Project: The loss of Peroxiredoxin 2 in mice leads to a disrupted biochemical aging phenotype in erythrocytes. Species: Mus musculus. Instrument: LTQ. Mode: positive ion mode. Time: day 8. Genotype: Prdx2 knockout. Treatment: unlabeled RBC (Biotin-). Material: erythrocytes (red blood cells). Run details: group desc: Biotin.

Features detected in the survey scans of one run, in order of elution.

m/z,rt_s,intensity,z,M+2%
898.7,366,1.8e4,-,-
261.2,366,1.7e4,-,-
730.5,366,1.6e4,-,-
722.0,366,1.6e4,-,-
492.1,366,1.5e4,-,-
461.3,366,1.4e4,-,-
316.4,366,1.3e4,-,-
861.5,366,1.3e4,-,-
915.2,366,1.1e4,-,-
234.1,367,7.3e4,-,-
329.7,367,6.3e4,-,-
223.0,367,5.6e4,-,-
434.9,367,5.1e4,-,-
336.9,367,4.8e4,-,-
698.1,367,4.4e4,1,-
874.3,367,3.9e4,-,-
746.5,367,3.5e4,-,-
220.9,367,3.0e4,-,-
704.0,367,2.9e4,-,-
462.4,367,2.6e4,-,-
812.5,367,2.2e4,-,-
226.2,367,2.2e4,-,-
845.7,367,2.0e4,-,-
838.8,367,1.9e4,-,-
918.3,367,1.7e4,-,-
572.5,367,1.7e4,-,-
276.1,367,1.7e4,-,-
731.1,367,1.4e4,-,-
132.2,367,1.3e4,-,-
858.4,367,1.3e4,-,-
145.1,367,1.3e4,-,-
539.3,367,1.2e4,-,-
681.4,367,5.2e4,-,-
361.5,367,3.8e4,-,-
484.2,367,3.4e4,-,-
691.1,367,3.1e4,-,-
887.2,367,3.1e4,-,-
239.2,367,2.5e4,-,-
406.9,367,2.4e4,-,-
774.4,367,2.4e4,-,-
255.2,367,2.2e4,-,-
257.2,367,1.9e4,-,-
780.1,367,1.8e4,-,-
311.2,367,1.7e4,-,-
352.2,367,1.3e4,-,-
422.2,367,1.3e4,-,-
606.4,367,1.3e4,-,-
512.0,367,1.1e4,-,-
330.7,367,6.9e4,-,-
792.4,367,4.7e4,1,-
302.2,367,4.3e4,-,-
218.9,367,3.7e4,-,-
332.7,367,3.4e4,-,-
334.7,367,2.7e4,-,-
320.6,367,2.5e4,-,-
697.4,367,2.4e4,-,-
449.3,367,2.1e4,-,-
479.1,367,2.0e4,-,-
315.2,367,2.0e4,-,-
299.1,367,1.9e4,-,-
502.3,367,1.8e4,-,-
381.2,367,1.7e4,-,-
351.4,367,1.3e4,-,-
630.3,367,1.1e4,-,-
891.6,367,1.1e4,-,-
684.1,367,1.1e4,-,-
830.5,368,7.2e4,1,-
224.0,368,6.5e4,-,-
659.5,368,3.5e4,1,-
886.3,368,3.2e4,-,-
637.6,368,3.1e4,-,-
875.5,368,2.9e4,-,-
413.4,368,2.7e4,-,-
846.6,368,1.8e4,-,-
716.5,368,1.7e4,-,-
731.6,368,1.6e4,-,-
340.3,368,1.2e4,-,-
236.1,368,2.4e4,-,-
547.8,368,2.1e4,-,-
694.5,368,1.9e4,-,-
346.2,368,1.9e4,-,-
883.6,368,1.7e4,-,-
824.6,369,6.6e4,-,-
431.3,369,5.3e4,-,-
447.4,369,3.4e4,-,-
322.9,369,3.0e4,-,-
375.3,369,3.0e4,-,-
836.6,369,2.9e4,-,-
484.8,369,2.0e4,-,-
710.4,369,2.0e4,-,-
482.1,369,1.9e4,-,-
850.2,369,1.8e4,-,-
691.9,369,1.7e4,-,-
854.9,369,1.5e4,-,-
695.1,369,1.1e4,-,-
894.4,369,4.9e4,1,-
148.3,369,3.7e4,-,-
615.5,369,3.2e4,-,-
405.4,369,1.7e4,-,-
859.5,369,1.4e4,-,-
